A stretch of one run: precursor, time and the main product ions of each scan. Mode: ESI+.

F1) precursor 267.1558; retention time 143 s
99.0785; 6 | 109.1023; 5 | 133.0648; 3 | 141.8220; 4 | 165.1224; 3 | 169.0604; 5 | 172.0975; 3 | 179.0034; 5 | 181.0888; 6 | 182.1275; 3 | 183.0727; 4 | 196.0680; 4 | 212.0963; 3 | 213.1201; 6 | 220.1056; 4 | 221.0116; 4 | 234.1217; 5 | 237.9787; 4 | 244.0145; 4 | 249.0345; 4 | 249.1132; 5 | 249.1952; 3 | 250.1102; 4 | 251.0923; 3 | 256.0698; 3 | 256.9573; 3 | 265.1555; 5 | 267.1578; 100

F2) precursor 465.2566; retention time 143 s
153.1324; 25 | 156.0442; 18 | 165.1019; 15 | 173.0783; 15 | 176.1064; 13 | 187.1244; 40 | 201.0698; 32 | 205.0625; 14 | 211.0426; 18 | 215.1143; 79 | 216.1242; 27 | 257.1405; 13 | 260.1393; 35 | 261.1406; 15 | 267.1553; 23 | 281.1090; 13 | 298.1340; 14 | 302.1632; 28 | 303.1696; 15 | 305.1636; 16 | 319.1870; 17 | 365.7297; 20 | 399.1869; 13 | 405.1045; 14 | 413.7544; 25 | 414.2454; 19 | 414.7509; 23 | 465.2545; 100

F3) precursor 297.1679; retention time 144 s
82.0288; 5 | 83.0863; 5 | 109.0694; 6 | 119.9836; 5 | 122.0792; 5 | 141.0651; 14 | 142.0668; 5 | 151.1130; 6 | 166.0828; 6 | 167.1104; 7 | 181.0905; 7 | 182.0868; 5 | 186.0797; 7 | 193.1425; 7 | 206.1493; 7 | 209.0777; 5 | 211.0682; 5 | 221.0739; 5 | 243.1205; 5 | 245.1861; 6 | 262.1418; 5 | 267.1576; 7 | 275.0633; 5 | 278.1831; 7 | 280.1814; 6 | 295.1242; 6 | 295.1529; 12 | 297.1722; 100

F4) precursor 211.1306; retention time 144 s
85.0634; 2 | 95.0493; 2 | 105.0328; 25 | 106.0348; 4 | 113.0584; 2 | 124.1110; 2 | 128.0590; 2 | 133.1024; 3 | 134.1042; 3 | 149.0597; 45 | 149.0980; 2 | 150.0621; 2 | 151.0742; 2 | 151.1123; 4 | 153.0884; 4 | 162.0090; 3 | 165.1252; 3 | 175.1118; 2 | 176.9454; 3 | 183.1377; 2 | 188.0758; 2 | 192.1438; 2 | 193.0392; 2 | 193.0679; 2 | 193.1204; 3 | 194.0778; 2 | 208.0659; 2 | 211.1311; 100

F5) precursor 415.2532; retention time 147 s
86.0948; 16 | 89.0601; 61 | 130.0714; 12 | 132.0265; 11 | 133.0863; 31 | 136.0752; 12 | 137.0584; 16 | 149.0592; 12 | 151.0785; 12 | 177.1131; 40 | 215.1353; 15 | 221.1444; 11 | 251.1051; 12 | 265.1590; 11 | 273.1289; 11 | 282.1960; 13 | 287.2053; 11 | 326.6636; 14 | 327.2076; 17 | 336.1919; 15 | 341.1860; 13 | 361.2014; 11 | 366.1148; 13 | 371.2329; 26 | 374.7484; 11 | 413.2020; 15 | 413.2465; 19 | 415.2567; 100

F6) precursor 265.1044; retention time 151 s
87.0452; 4 | 105.0333; 4 | 109.0619; 4 | 129.0524; 3 | 150.0913; 4 | 163.0638; 4 | 168.0804; 4 | 191.0789; 3 | 194.1515; 4 | 195.0503; 6 | 195.0781; 4 | 197.0164; 6 | 197.0789; 4 | 204.0559; 7 | 204.1438; 5 | 207.1082; 4 | 209.1208; 7 | 216.1493; 4 | 220.1362; 5 | 239.0658; 4 | 241.1403; 5 | 248.1330; 8 | 248.1661; 6 | 249.0792; 4 | 249.1144; 7 | 249.1464; 5 | 257.1708; 4 | 265.1057; 100

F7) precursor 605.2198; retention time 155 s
86.0958; 3 | 129.1001; 3 | 183.1214; 3 | 195.1076; 4 | 219.0968; 3 | 249.1163; 8 | 250.1131; 4 | 251.1185; 3 | 261.1146; 4 | 267.1229; 4 | 268.1225; 3 | 277.0967; 3 | 287.0204; 4 | 295.1540; 3 | 307.0926; 3 | 323.1445; 4 | 337.1040; 4 | 343.1195; 3 | 349.1506; 4 | 365.1362; 12 | 415.1427; 4 | 424.0898; 3 | 495.1546; 4 | 602.2173; 9 | 602.7244; 9 | 603.2310; 7 | 603.3376; 4 | 605.2217; 100

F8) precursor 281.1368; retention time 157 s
97.0639; 5 | 105.0356; 3 | 105.0652; 4 | 109.0658; 4 | 123.0499; 3 | 132.0813; 3 | 150.0966; 4 | 155.0540; 4 | 165.0891; 10 | 174.0217; 4 | 177.0927; 3 | 181.0730; 4 | 183.1071; 5 | 187.0683; 3 | 189.0718; 4 | 191.1044; 4 | 198.1178; 5 | 205.1147; 6 | 209.1262; 5 | 215.0762; 4 | 215.1011; 4 | 246.1180; 4 | 249.0249; 4 | 253.1355; 5 | 263.1491; 4 | 264.1644; 5 | 273.1701; 4 | 281.1359; 100

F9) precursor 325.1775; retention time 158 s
83.0837; 4 | 86.0949; 4 | 106.0644; 2 | 107.0699; 2 | 118.0707; 2 | 124.0753; 6 | 126.0915; 14 | 127.0976; 2 | 136.0766; 28 | 164.0694; 88 | 165.0772; 14 | 181.0529; 3 | 182.0401; 2 | 182.0810; 100 | 183.0824; 9 | 184.0938; 2 | 231.1077; 2 | 245.1593; 2 | 250.1114; 3 | 289.1774; 2 | 296.1643; 2 | 323.1100; 3 | 323.1497; 8

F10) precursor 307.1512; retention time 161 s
81.0349; 5 | 102.8688; 5 | 120.0803; 7 | 121.0635; 5 | 125.0712; 5 | 138.9816; 4 | 141.0288; 5 | 142.9790; 5 | 143.1062; 6 | 150.0564; 5 | 152.0373; 4 | 164.0691; 4 | 165.0632; 7 | 167.0648; 8 | 171.1152; 7 | 173.1092; 5 | 184.9930; 7 | 193.9942; 5 | 203.0654; 9 | 219.1425; 7 | 265.0736; 8 | 265.1278; 5 | 266.0899; 6 | 287.2086; 5 | 291.1588; 6 | 305.0215; 6 | 305.1562; 11 | 307.1502; 100

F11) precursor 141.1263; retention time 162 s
81.0686; 100 | 95.0479; 8 | 95.0838; 14 | 97.0666; 8 | 97.1040; 7 | 99.0844; 11 | 105.0196; 6 | 105.0369; 8 | 113.9651; 5 | 125.0807; 5 | 141.1258; 55

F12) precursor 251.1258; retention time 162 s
91.0572; 4 | 115.0527; 5 | 117.0868; 7 | 123.0810; 6 | 124.0886; 4 | 125.0281; 4 | 125.0963; 4 | 142.0691; 4 | 144.0840; 6 | 147.0896; 9 | 151.0443; 6 | 163.0761; 4 | 178.1247; 4 | 189.0112; 4 | 189.0509; 8 | 191.0745; 4 | 192.0796; 5 | 206.1325; 5 | 217.0536; 5 | 220.1814; 5 | 221.1609; 5 | 222.1226; 5 | 225.0872; 5 | 226.0437; 6 | 229.0198; 5 | 232.1384; 5 | 235.0390; 6 | 251.1272; 100

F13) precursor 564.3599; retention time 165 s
89.0586; 72 | 120.0813; 5 | 133.0850; 49 | 177.1133; 18 | 178.1137; 6 | 181.0573; 6 | 189.0828; 5 | 208.1067; 5 | 217.1147; 7 | 221.1377; 10 | 247.1458; 5 | 249.1094; 21 | 259.0994; 5 | 267.1283; 6 | 283.1605; 6 | 285.1192; 7 | 307.1515; 11 | 318.1427; 5 | 337.1064; 17 | 343.0568; 5 | 353.2033; 5 | 365.1390; 8 | 367.1188; 5 | 397.2377; 5 | 503.2933; 5 | 547.3337; 100 | 548.3381; 14 | 564.3603; 85

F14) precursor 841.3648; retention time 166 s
159.0809; 3 | 187.0756; 3 | 231.1004; 2 | 249.1123; 100 | 250.1144; 13 | 251.1249; 2 | 267.1232; 37 | 268.1273; 4 | 838.8997; 3

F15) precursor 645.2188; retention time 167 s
149.0579; 11 | 155.0687; 3 | 169.0665; 3 | 181.0491; 100 | 182.0555; 8 | 199.0609; 10 | 207.0677; 3 | 227.0997; 4 | 227.1712; 3 | 228.1709; 4 | 267.1553; 4 | 303.1232; 11 | 307.1594; 6 | 313.0854; 3 | 315.1281; 5 | 325.0937; 6 | 329.1297; 3 | 332.1577; 3 | 335.1338; 3 | 343.1048; 16 | 344.1029; 3 | 361.1076; 3 | 397.1949; 3 | 434.2980; 3 | 489.1847; 3 | 629.6294; 3 | 642.3856; 4 | 643.3175; 3

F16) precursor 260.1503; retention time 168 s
81.0690; 4 | 86.0921; 4 | 105.0323; 4 | 109.0829; 4 | 109.0993; 7 | 127.0828; 9 | 127.1098; 10 | 139.0699; 4 | 139.1119; 4 | 141.0876; 5 | 144.1190; 6 | 160.0623; 7 | 163.0831; 4 | 169.1275; 6 | 172.0627; 8 | 184.0998; 5 | 189.0673; 5 | 191.1411; 4 | 194.0694; 4 | 201.0179; 4 | 204.1013; 4 | 209.1251; 4 | 209.1525; 12 | 210.0962; 4 | 227.1649; 17 | 241.1138; 4 | 247.0427; 4 | 260.1514; 100

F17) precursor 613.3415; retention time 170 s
86.0973; 1 | 129.1006; 3 | 158.1206; 2 | 181.0503; 3 | 192.0742; 2 | 205.1027; 2 | 215.1354; 2 | 245.1279; 2 | 267.1564; 21 | 268.1609; 14 | 269.1578; 2 | 270.1658; 2 | 274.1107; 2 | 295.1524; 3 | 297.1711; 2 | 303.1333; 2 | 325.2008; 4 | 365.1290; 3 | 366.1358; 3 | 367.1490; 3 | 367.2059; 4 | 368.1819; 2 | 368.2140; 2 | 369.2167; 5 | 370.2208; 4 | 610.3651; 3 | 611.2628; 2 | 613.3422; 100

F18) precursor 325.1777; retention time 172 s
83.0837; 5 | 84.9500; 3 | 109.0638; 2 | 126.0906; 6 | 136.0772; 25 | 137.0606; 3 | 137.0780; 4 | 137.0961; 3 | 139.0737; 3 | 143.0706; 3 | 164.0390; 3 | 164.0697; 94 | 165.0745; 9 | 167.1087; 3 | 177.0924; 2 | 182.0810; 100 | 183.0325; 3 | 183.0848; 14 | 197.0807; 2 | 209.0837; 3 | 212.1472; 3 | 252.1028; 3 | 291.2071; 3 | 308.1587; 3 | 309.1353; 3 | 323.1059; 3 | 323.1498; 4 | 323.1797; 4

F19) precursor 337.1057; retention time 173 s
87.0542; 1 | 126.0969; 1 | 128.0660; 1 | 133.0843; 2 | 146.0980; 1 | 147.0328; 1 | 163.0757; 1 | 163.1309; 1 | 170.2012; 1 | 184.0712; 1 | 186.1433; 1 | 188.1019; 2 | 196.0949; 1 | 201.1008; 1 | 205.0909; 1 | 214.1089; 1 | 265.0273; 1 | 268.0763; 1 | 279.0929; 1 | 279.1227; 2 | 284.8777; 2 | 304.0799; 1 | 315.1558; 2 | 318.1377; 2 | 319.1679; 1 | 329.1242; 2 | 335.1390; 1 | 337.1061; 100

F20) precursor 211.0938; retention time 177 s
87.0448; 2 | 96.0488; 3 | 105.0299; 10 | 119.0840; 2 | 125.0592; 3 | 126.0405; 2 | 129.9931; 2 | 132.0401; 3 | 138.0722; 3 | 149.0599; 53 | 150.0643; 3 | 151.1129; 3 | 160.0745; 6 | 160.9867; 2 | 162.0041; 3 | 164.1166; 4 | 165.1505; 5 | 175.0262; 3 | 177.0795; 2 | 178.0843; 7 | 188.9431; 3 | 190.0749; 3 | 192.0660; 3 | 192.0993; 2 | 193.1263; 3 | 195.1384; 3 | 200.0876; 3 | 211.0948; 100

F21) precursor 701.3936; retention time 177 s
178.0801; 2 | 209.0424; 2 | 218.1204; 2 | 227.0592; 2 | 241.0776; 1 | 245.0705; 5 | 263.0821; 4 | 285.1064; 2 | 325.1339; 2 | 330.1188; 2 | 337.1004; 2 | 337.1417; 1 | 360.2111; 2 | 389.2134; 2 | 399.2101; 2 | 415.1662; 6 | 416.1707; 2 | 499.7666; 1 | 511.2202; 1 | 513.1393; 6 | 513.2332; 4 | 514.1603; 2 | 515.2152; 2 | 541.7502; 2 | 683.3121; 2 | 697.4595; 2 | 698.4316; 2 | 701.3949; 100

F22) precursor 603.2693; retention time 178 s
209.0482; 6 | 227.0597; 19 | 245.0705; 34 | 246.0720; 3 | 263.0807; 38 | 264.0838; 5 | 415.1654; 100 | 416.1679; 20 | 417.1689; 4 | 433.1726; 4

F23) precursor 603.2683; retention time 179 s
86.0972; 2 | 151.0406; 3 | 181.0490; 3 | 209.0489; 3 | 227.0579; 10 | 228.0610; 2 | 228.1156; 2 | 245.0708; 28 | 246.0727; 8 | 261.1112; 4 | 263.0791; 29 | 264.0855; 7 | 281.0898; 4 | 291.1169; 2 | 305.1390; 2 | 307.1459; 4 | 365.1319; 4 | 415.1012; 3 | 415.1649; 100 | 416.1682; 21 | 433.1712; 5 | 502.1761; 3 | 544.5219; 3 | 550.1458; 2 | 594.7896; 2 | 600.3653; 2 | 601.2893; 3 | 601.3329; 3

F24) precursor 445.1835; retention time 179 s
85.0659; 2 | 86.0958; 2 | 126.0929; 2 | 131.0806; 2 | 143.1264; 3 | 185.1613; 2 | 204.1054; 2 | 213.1601; 4 | 219.1374; 2 | 237.0805; 2 | 245.1821; 3 | 255.1566; 2 | 263.1374; 4 | 264.1711; 2 | 270.1255; 3 | 275.1206; 2 | 293.1347; 2 | 338.1236; 3 | 400.6940; 2 | 413.1564; 2 | 436.2016; 2 | 442.2505; 3 | 442.2993; 3 | 442.4923; 2 | 443.1435; 2 | 443.1699; 3 | 443.2421; 4 | 445.1835; 100

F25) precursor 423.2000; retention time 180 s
116.0722; 6 | 120.0795; 12 | 123.0463; 15 | 131.0466; 10 | 151.0357; 7 | 152.0487; 7 | 163.0785; 8 | 164.0760; 8 | 167.0699; 100 | 174.0600; 8 | 181.0867; 9 | 193.0889; 8 | 195.0946; 8 | 203.0759; 7 | 208.0985; 7 | 209.0792; 11 | 219.1025; 18 | 249.1121; 12 | 263.0849; 7 | 314.1610; 7 | 356.1534; 8 | 387.1812; 16 | 388.1788; 7 | 405.1928; 26 | 406.1942; 12 | 413.3544; 6 | 421.1790; 21 | 421.2495; 12

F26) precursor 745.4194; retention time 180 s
129.1021; 2 | 133.0672; 3 | 137.0612; 5 | 144.0773; 2 | 145.0991; 3 | 232.0735; 7 | 307.1494; 4 | 309.1768; 2 | 324.1688; 3 | 337.1011; 2 | 338.1032; 3 | 412.2503; 3 | 413.2519; 2 | 415.1432; 3 | 415.1693; 3 | 429.1553; 21 | 430.1546; 6 | 445.1787; 4 | 473.1393; 3 | 644.9875; 2 | 648.9765; 2 | 655.2076; 2 | 724.4248; 2 | 733.8243; 3 | 741.4615; 5 | 742.4722; 4 | 743.4567; 4 | 745.4220; 100

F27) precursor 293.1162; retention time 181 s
120.0395; 8 | 123.1012; 9 | 126.0942; 13 | 137.0452; 23 | 147.1089; 8 | 170.1181; 15 | 178.0808; 13 | 202.0769; 8 | 227.0852; 8 | 228.0936; 17 | 229.1015; 30 | 237.0907; 9 | 238.1530; 10 | 247.1122; 15 | 250.1581; 9 | 251.1111; 10 | 256.0910; 17 | 257.0953; 10 | 258.1217; 9 | 275.1081; 70 | 275.1513; 9 | 276.0850; 12 | 276.1103; 36 | 277.1084; 14 | 291.1232; 24 | 291.1598; 10 | 291.1970; 13 | 293.1125; 100

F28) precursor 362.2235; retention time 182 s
89.0587; 15 | 105.0334; 14 | 116.0580; 8 | 133.0650; 9 | 133.0863; 16 | 135.0830; 7 | 137.0610; 7 | 157.1210; 10 | 163.0746; 100 | 163.1082; 7 | 164.0807; 22 | 167.0699; 14 | 167.1151; 6 | 173.1189; 6 | 175.0735; 9 | 210.0912; 7 | 215.0321; 6 | 241.0814; 6 | 246.0299; 6 | 257.0710; 6 | 279.1285; 8 | 282.2733; 6 | 291.1973; 10 | 309.2021; 15 | 311.1245; 7 | 313.1738; 7 | 327.2226; 7 | 360.2104; 17

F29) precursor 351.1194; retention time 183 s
109.0619; 5 | 118.0719; 9 | 119.0482; 5 | 126.0597; 6 | 139.0731; 8 | 139.1104; 7 | 159.9761; 5 | 160.0881; 5 | 168.0489; 8 | 175.1378; 7 | 185.1379; 6 | 189.1375; 6 | 195.0867; 6 | 226.1310; 6 | 235.0905; 9 | 238.0792; 5 | 244.9807; 5 | 261.1159; 5 | 293.1457; 7 | 297.1551; 8 | 313.1611; 7 | 331.1669; 5 | 333.1736; 15 | 333.2039; 9 | 348.7737; 7 | 349.1571; 25 | 349.2025; 13 | 351.1219; 100

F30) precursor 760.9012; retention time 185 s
173.0963; 13 | 177.0877; 13 | 189.0887; 14 | 199.0684; 18 | 201.1240; 55 | 219.1382; 39 | 229.1171; 34 | 255.1312; 13 | 272.1570; 15 | 290.1681; 19 | 339.2054; 15 | 361.2160; 17 | 367.1860; 13 | 418.2322; 18 | 423.2274; 12 | 445.1848; 19 | 451.1913; 14 | 516.2356; 22 | 546.2916; 44 | 651.8431; 17 | 702.3621; 24 | 716.4094; 16 | 751.8939; 24 | 757.4244; 13 | 758.3434; 13 | 759.2870; 15 | 759.3951; 14 | 760.9070; 100

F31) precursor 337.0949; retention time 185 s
82.0680; 8 | 113.0909; 8 | 116.0689; 14 | 126.0900; 16 | 128.0671; 8 | 135.0447; 8 | 135.0607; 8 | 136.0760; 38 | 139.1139; 11 | 160.9548; 9 | 164.0695; 96 | 165.0724; 8 | 173.0882; 8 | 181.1334; 9 | 182.0834; 86 | 206.9928; 8 | 207.1413; 8 | 219.0135; 10 | 222.1683; 8 | 249.0758; 8 | 251.1271; 15 | 264.0573; 10 | 277.1516; 10 | 281.0491; 8 | 292.2066; 9 | 326.1460; 10 | 335.1485; 24 | 335.1809; 100

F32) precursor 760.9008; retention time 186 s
129.0685; 14 | 129.1057; 15 | 153.0558; 14 | 156.1040; 16 | 173.1298; 17 | 199.0775; 22 | 201.1241; 100 | 219.1309; 20 | 220.1329; 13 | 290.1711; 21 | 317.0234; 14 | 324.2070; 13 | 344.1405; 13 | 397.1175; 23 | 399.2037; 15 | 412.1502; 15 | 515.2576; 19 | 542.2688; 14 | 546.2991; 15 | 547.2948; 13 | 652.3336; 14 | 693.8656; 18 | 702.3582; 24 | 702.8547; 25 | 703.3755; 13 | 717.4136; 16 | 752.4067; 40 | 760.8997; 65

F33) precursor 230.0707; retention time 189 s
96.0487; 2 | 105.0334; 57 | 106.0370; 8 | 123.1204; 3 | 145.0167; 3 | 149.0232; 2 | 149.0585; 31 | 150.0613; 32 | 151.0635; 3 | 160.9911; 9 | 163.0281; 8 | 165.1323; 2 | 169.1219; 2 | 179.0034; 12 | 181.0402; 4 | 193.1124; 2 | 195.1398; 3 | 197.0140; 27 | 198.0717; 2 | 200.9156; 2 | 207.0531; 4 | 212.0981; 13 | 215.0224; 26 | 216.0268; 4 | 217.0249; 3 | 225.0660; 12 | 227.1281; 2 | 230.0708; 100

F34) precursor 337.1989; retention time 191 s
83.0454; 4 | 95.0818; 5 | 130.0638; 4 | 156.0803; 6 | 163.0739; 5 | 164.0680; 4 | 164.8945; 6 | 165.1006; 4 | 176.0726; 6 | 177.1033; 5 | 180.0981; 4 | 186.0672; 4 | 195.0998; 10 | 203.1104; 4 | 214.1484; 5 | 215.0236; 7 | 222.0765; 10 | 234.1447; 4 | 244.1402; 5 | 261.1570; 4 | 272.8808; 4 | 283.0874; 4 | 312.1958; 6 | 319.1922; 5 | 321.1214; 5 | 329.1619; 5 | 335.1898; 5 | 337.1986; 100

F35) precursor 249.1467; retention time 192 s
119.0848; 10 | 121.1020; 8 | 131.0484; 7 | 131.0835; 11 | 137.0957; 6 | 145.0622; 8 | 148.0736; 8 | 151.0668; 7 | 157.0217; 9 | 157.0645; 8 | 169.0678; 7 | 173.1043; 6 | 176.0654; 13 | 177.0692; 6 | 185.1180; 8 | 191.1099; 10 | 192.0861; 5 | 193.1253; 8 | 195.0600; 8 | 195.1457; 7 | 197.0161; 7 | 217.0802; 5 | 218.9626; 6 | 219.1307; 6 | 221.0245; 10 | 222.1484; 7 | 232.1408; 8 | 249.1472; 100

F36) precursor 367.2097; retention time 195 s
81.0683; 3 | 97.0464; 4 | 109.1009; 4 | 127.1213; 4 | 133.0629; 3 | 133.1008; 3 | 137.0602; 7 | 163.1514; 4 | 165.0909; 4 | 167.0661; 5 | 189.1334; 4 | 191.1050; 3 | 193.1205; 3 | 207.1102; 4 | 233.1143; 5 | 243.0995; 4 | 251.1253; 44 | 270.0364; 3 | 291.1633; 5 | 293.1320; 8 | 309.1717; 15 | 345.6635; 4 | 349.1978; 13 | 351.2150; 3 | 365.0839; 4 | 365.1376; 84 | 365.1940; 42 | 367.2102; 100

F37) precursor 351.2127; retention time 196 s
108.0814; 6 | 126.0930; 5 | 136.0777; 5 | 137.0943; 5 | 148.0747; 7 | 166.0832; 9 | 182.1170; 6 | 195.0911; 5 | 207.0985; 5 | 229.8035; 5 | 235.0944; 29 | 235.2508; 5 | 243.1136; 5 | 247.1063; 7 | 279.1429; 5 | 288.0992; 5 | 293.1751; 5 | 297.2243; 6 | 299.1064; 5 | 321.1265; 9 | 333.1880; 7 | 334.2281; 5 | 335.1404; 6 | 335.2214; 5 | 349.0735; 5 | 349.1628; 12 | 349.2003; 21 | 351.2129; 100

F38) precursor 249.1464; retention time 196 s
107.0852; 2 | 133.1034; 3 | 145.1015; 2 | 147.1128; 2 | 149.0732; 2 | 161.1030; 3 | 172.1442; 3 | 173.1094; 2 | 177.0303; 2 | 181.0558; 2 | 185.0440; 2 | 187.0740; 2 | 189.0591; 3 | 191.1005; 2 | 192.0794; 4 | 193.0496; 2 | 193.0989; 2 | 195.0697; 2 | 206.0264; 2 | 207.1037; 5 | 209.9464; 2 | 211.0986; 3 | 215.0236; 4 | 220.0958; 2 | 222.1213; 2 | 228.1007; 2 | 231.1334; 3 | 249.1452; 100

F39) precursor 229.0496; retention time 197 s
86.0842; 5 | 99.0447; 5 | 105.0320; 6 | 109.0999; 7 | 116.9620; 6 | 124.0938; 8 | 128.0624; 10 | 129.0692; 7 | 147.0540; 7 | 149.0598; 54 | 151.0544; 12 | 151.1138; 15 | 155.0510; 9 | 157.0664; 34 | 173.0195; 6 | 173.0956; 7 | 174.1560; 8 | 182.0636; 6 | 183.0678; 8 | 198.0188; 8 | 198.0562; 7 | 200.1421; 7 | 208.0547; 7 | 210.1578; 9 | 212.1001; 9 | 225.0735; 9 | 227.0407; 6 | 229.0522; 100

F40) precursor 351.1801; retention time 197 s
121.0957; 6 | 135.0710; 7 | 139.0394; 9 | 151.1067; 5 | 152.0429; 8 | 163.0283; 5 | 163.0794; 9 | 167.1145; 6 | 180.0345; 6 | 191.0576; 6 | 201.1103; 6 | 231.1463; 6 | 235.0944; 93 | 236.0965; 11 | 259.2108; 9 | 272.0993; 5 | 277.1029; 6 | 289.1598; 5 | 293.1353; 27 | 294.1493; 10 | 295.2225; 8 | 331.2253; 6 | 333.2028; 12 | 334.2037; 6 | 349.1295; 7 | 349.1652; 26 | 349.2093; 20 | 351.1781; 100

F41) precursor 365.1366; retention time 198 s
124.9953; 2 | 125.0262; 2 | 137.0457; 2 | 145.1004; 2 | 147.1144; 2 | 149.1315; 1 | 161.0952; 2 | 174.1223; 1 | 175.1156; 2 | 183.1141; 3 | 187.1167; 2 | 191.0722; 2 | 237.0774; 2 | 243.0967; 2 | 251.1254; 4 | 269.1869; 3 | 283.1647; 2 | 291.1518; 2 | 291.2089; 2 | 308.1504; 2 | 327.2159; 2 | 337.1510; 2 | 347.1472; 2 | 347.1884; 2 | 349.2452; 2 | 363.1760; 2 | 363.2251; 2 | 365.1367; 100

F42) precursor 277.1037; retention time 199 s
93.0696; 3 | 95.0415; 3 | 95.0617; 3 | 95.0816; 3 | 120.0788; 8 | 123.0774; 3 | 126.1035; 3 | 135.1173; 4 | 136.0836; 3 | 155.0316; 3 | 165.0954; 3 | 172.9782; 3 | 202.1208; 4 | 215.0594; 3 | 217.0813; 3 | 222.0551; 3 | 231.0949; 3 | 232.1294; 4 | 234.9909; 3 | 235.1072; 3 | 238.7834; 5 | 246.1091; 4 | 247.1703; 3 | 261.0997; 3 | 264.0925; 3 | 266.1243; 3 | 268.1729; 4 | 277.1060; 100

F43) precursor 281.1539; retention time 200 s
107.0485; 100 | 108.0539; 13 | 121.0654; 9 | 124.1201; 3 | 133.0635; 62 | 134.0681; 9 | 135.0871; 3 | 145.0644; 9 | 146.0696; 3 | 147.0797; 48 | 150.0340; 3 | 155.0656; 5 | 157.0665; 4 | 159.0778; 3 | 161.0976; 22 | 162.1073; 7 | 173.0976; 6 | 174.0998; 4 | 187.1114; 53 | 188.1135; 7 | 189.0808; 4 | 191.0737; 3 | 207.1038; 5 | 245.1205; 5 | 262.1380; 6 | 263.1443; 7 | 265.1495; 7 | 281.1544; 63

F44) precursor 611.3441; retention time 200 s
166.0869; 4 | 180.1023; 6 | 194.0804; 6 | 198.1151; 3 | 211.1248; 5 | 269.1292; 4 | 270.1382; 4 | 283.1487; 4 | 285.1599; 12 | 286.1632; 3 | 301.1538; 17 | 329.1497; 7 | 331.1673; 6 | 343.1660; 21 | 344.1728; 53 | 345.1798; 11 | 359.1590; 3 | 408.2301; 4 | 450.2438; 4 | 467.2320; 3 | 468.2503; 97 | 469.2533; 26 | 470.2610; 5 | 593.3352; 54 | 594.3372; 25 | 595.3387; 4 | 609.3201; 5 | 611.3470; 100

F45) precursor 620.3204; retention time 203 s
124.0853; 13 | 126.0907; 15 | 164.0733; 14 | 170.1195; 16 | 180.0996; 27 | 186.1073; 19 | 194.0836; 25 | 209.0976; 13 | 238.0680; 21 | 245.0757; 16 | 246.1067; 17 | 271.1317; 13 | 276.1277; 13 | 293.1674; 14 | 305.1359; 22 | 309.1677; 34 | 337.1090; 35 | 339.1352; 13 | 351.2121; 12 | 365.1428; 23 | 365.1923; 18 | 374.1276; 14 | 436.2255; 28 | 494.2453; 24 | 542.2513; 13 | 601.3166; 24 | 602.3252; 13 | 620.3272; 100

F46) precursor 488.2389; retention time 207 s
83.0867; 18 | 109.0995; 16 | 126.0933; 12 | 130.0515; 10 | 137.0615; 11 | 161.0969; 13 | 166.0524; 13 | 183.1273; 11 | 209.1233; 13 | 229.1414; 15 | 257.0302; 13 | 273.1158; 12 | 277.1386; 11 | 327.1292; 11 | 334.1202; 12 | 341.0770; 10 | 345.1465; 100 | 346.1412; 18 | 360.2513; 10 | 363.1740; 11 | 400.1790; 13 | 410.2029; 13 | 470.2230; 12 | 471.1741; 13 | 471.2807; 12 | 485.2808; 11 | 485.3371; 12 | 486.3384; 12

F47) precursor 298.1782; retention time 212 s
83.0873; 16 | 86.0980; 8 | 107.0482; 100 | 111.0813; 11 | 119.9660; 10 | 124.0749; 13 | 126.0901; 52 | 127.1065; 8 | 133.0633; 57 | 147.0777; 8 | 155.1083; 8 | 157.0839; 9 | 166.0765; 13 | 167.0931; 11 | 177.0893; 8 | 180.1032; 16 | 191.1074; 13 | 193.0939; 12 | 211.0745; 12 | 267.0870; 11 | 276.1141; 11 | 278.1259; 9 | 279.1368; 17 | 279.1970; 11 | 281.1518; 15 | 283.1697; 9 | 285.1647; 11 | 298.1790; 51

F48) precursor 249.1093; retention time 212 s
105.0316; 7 | 109.0959; 3 | 117.0662; 4 | 124.1227; 5 | 128.0619; 4 | 131.0822; 3 | 133.1001; 3 | 145.1022; 3 | 161.0861; 3 | 167.0582; 4 | 167.1034; 2 | 173.0924; 3 | 175.1167; 4 | 186.0164; 3 | 187.0308; 5 | 189.0501; 3 | 191.0190; 3 | 191.1265; 3 | 203.1397; 3 | 215.9873; 7 | 218.0898; 4 | 233.0662; 5 | 247.0703; 4 | 249.1107; 100

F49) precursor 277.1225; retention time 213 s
149.0193; 4 | 189.0698; 4 | 191.0830; 3 | 202.0822; 6 | 207.0814; 3 | 215.0836; 9 | 216.0954; 4 | 217.0897; 3 | 218.0726; 7 | 221.1043; 6 | 227.0845; 5 | 229.1040; 3 | 231.1216; 9 | 236.0803; 7 | 237.0889; 3 | 241.1031; 5 | 243.0828; 5 | 244.0797; 5 | 245.0926; 3 | 248.0895; 3 | 249.0918; 26 | 249.1297; 6 | 256.1710; 3 | 259.1090; 15 | 260.1089; 8 | 262.1011; 8 | 263.1033; 4 | 277.1251; 100

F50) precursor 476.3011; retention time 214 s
85.0618; 5 | 88.0383; 39 | 123.0811; 7 | 125.0939; 7 | 135.0922; 6 | 137.0603; 9 | 145.1047; 7 | 147.1124; 6 | 149.0563; 6 | 199.1436; 7 | 307.2408; 5 | 309.2527; 6 | 325.2253; 8 | 325.2545; 18 | 326.6740; 7 | 371.2610; 20 | 372.2671; 9 | 384.2102; 5 | 421.2627; 5 | 430.2499; 7 | 430.2975; 19 | 432.3036; 8 | 441.1774; 5 | 473.2527; 7 | 474.2773; 6 | 474.3213; 8 | 474.3576; 7 | 476.3002; 100

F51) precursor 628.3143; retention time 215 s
147.1142; 11 | 185.1351; 11 | 197.1313; 11 | 198.1134; 11 | 281.2276; 26 | 285.1609; 29 | 299.2344; 15 | 301.1587; 15 | 329.1473; 11 | 336.2061; 18 | 343.1670; 21 | 344.1723; 52 | 345.1703; 15 | 346.1810; 15 | 397.1995; 12 | 468.2510; 100 | 469.2506; 44 | 488.3413; 43 | 489.3426; 13 | 530.3458; 13 | 548.3600; 13 | 568.2937; 30 | 569.3074; 11 | 593.3318; 79 | 594.3325; 44 | 625.3632; 65 | 626.3658; 41 | 628.3229; 79

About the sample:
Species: Homo sapiens
Mass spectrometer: maXis
Study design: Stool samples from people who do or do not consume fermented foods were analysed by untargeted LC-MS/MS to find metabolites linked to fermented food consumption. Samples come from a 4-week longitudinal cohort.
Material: feces
Study: Danone fermentation study
MassIVE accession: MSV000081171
